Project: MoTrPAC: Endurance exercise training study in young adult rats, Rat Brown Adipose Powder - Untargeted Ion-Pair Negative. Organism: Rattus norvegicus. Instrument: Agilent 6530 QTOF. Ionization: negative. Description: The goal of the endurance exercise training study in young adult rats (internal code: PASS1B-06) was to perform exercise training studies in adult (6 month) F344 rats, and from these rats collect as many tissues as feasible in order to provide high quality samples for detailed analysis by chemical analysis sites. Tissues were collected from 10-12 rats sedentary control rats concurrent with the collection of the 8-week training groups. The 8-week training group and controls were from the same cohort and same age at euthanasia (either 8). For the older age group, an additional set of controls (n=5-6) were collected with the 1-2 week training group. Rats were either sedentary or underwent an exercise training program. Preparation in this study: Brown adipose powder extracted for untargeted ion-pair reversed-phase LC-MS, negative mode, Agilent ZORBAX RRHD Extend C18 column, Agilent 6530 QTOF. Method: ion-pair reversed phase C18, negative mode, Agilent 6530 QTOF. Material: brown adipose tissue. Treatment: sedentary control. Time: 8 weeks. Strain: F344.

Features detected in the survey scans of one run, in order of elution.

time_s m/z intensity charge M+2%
321 367.915 3.9e3 - -
322 779.119 7.5e3 1 -
323 432.984 7.6e3 1 -
323 415.062 5.3e3 1 -
323 667.125 5.1e3 - -
323 388.980 3.5e3 - -
323 801.102 2.7e3 - -
323 472.978 2.1e3 - -
324 681.206 2.6e3 - -
324 900.286 2.1e3 - -
326 195.051 7.2e3 - -
326 247.963 3.9e3 - -
326 293.018 3.5e3 - -
326 399.030 3.0e3 - -
326 329.966 3.0e3 1 -
326 353.070 2.3e3 - -
326 384.000 2.2e3 - -
326 294.978 2.1e3 - -
327 135.030 9.6e3 - -
327 241.012 7.6e3 - -
327 293.048 3.6e3 - -
327 375.023 3.0e3 - -
327 340.938 2.3e3 - -
327 326.988 2.3e3 - -
327 423.930 2.3e3 - -
329 250.974 2.9e3 - -
330 504.935 2.8e3 - -
331 272.055 2.2e3 - -
332 461.988 4.6e3 - -
332 953.240 2.7e3 - -
332 412.956 2.6e3 - -
332 421.941 2.5e3 - -
332 427.962 2.1e3 - -
332 549.974 2.1e3 - -
333 385.971 7.7e3 - -
333 431.027 6.2e3 - -
333 621.978 6.0e3 1 -
333 603.003 5.7e3 - -
333 874.041 5.3e3 1 -
333 865.093 5.3e3 - -
333 1139.138 4.9e3 - -
333 1133.120 4.8e3 - -
333 1115.292 4.6e3 1 34
333 453.011 3.5e3 - -
333 668.991 3.5e3 1 -
333 896.023 3.2e3 1 -
333 1170.067 3.2e3 1 -
333 561.930 2.9e3 - -
333 541.118 2.7e3 - -
333 437.044 2.6e3 - -
333 624.985 2.4e3 - -
333 417.997 2.4e3 - -
333 407.958 2.3e3 - -
333 605.001 2.2e3 - -
333 470.982 2.1e3 - -
334 388.979 9.5e3 1 46
334 645.052 8.4e3 1 -
334 371.008 6.7e3 - -
334 102.976 5.4e3 - -
334 403.982 5.3e3 - -
334 859.078 5.2e3 - -
334 467.974 5.0e3 1 -
334 422.931 4.8e3 - -
334 481.958 3.1e3 - -
334 1155.105 3.1e3 - -
334 651.070 2.9e3 - -
335 386.979 5.8e3 1 -
335 263.994 2.4e3 - -
336 367.915 3.3e3 - -
336 362.292 2.8e3 - -
337 232.976 4.8e3 - -
337 433.177 3.5e3 - -
337 201.958 3.1e3 - -
337 258.864 2.4e3 - -
338 485.032 3.4e3 - -
338 239.035 2.3e3 - -
338 363.921 2.2e3 - -
338 536.928 2.1e3 - -
338 561.921 2.1e3 - -
339 130.945 6.2e3 - -
339 445.979 3.9e3 - -
339 288.950 3.6e3 - -
339 100.934 3.5e3 - -
339 479.915 2.6e3 - -
339 477.914 2.2e3 - -
340 303.952 6.7e3 1 -
340 363.974 6.7e3 1 -
340 330.999 3.8e3 - -
340 202.929 3.7e3 - -
340 115.921 3.6e3 - -
340 342.924 3.6e3 - -
340 317.968 3.5e3 - -
340 324.094 3.3e3 - -
340 528.184 3.2e3 - -
340 117.929 2.4e3 - -
341 496.025 8.8e3 1 44
341 499.952 4.1e3 - -
341 1165.350 3.1e3 1 -
341 593.947 2.9e3 1 -
341 517.966 2.8e3 - -
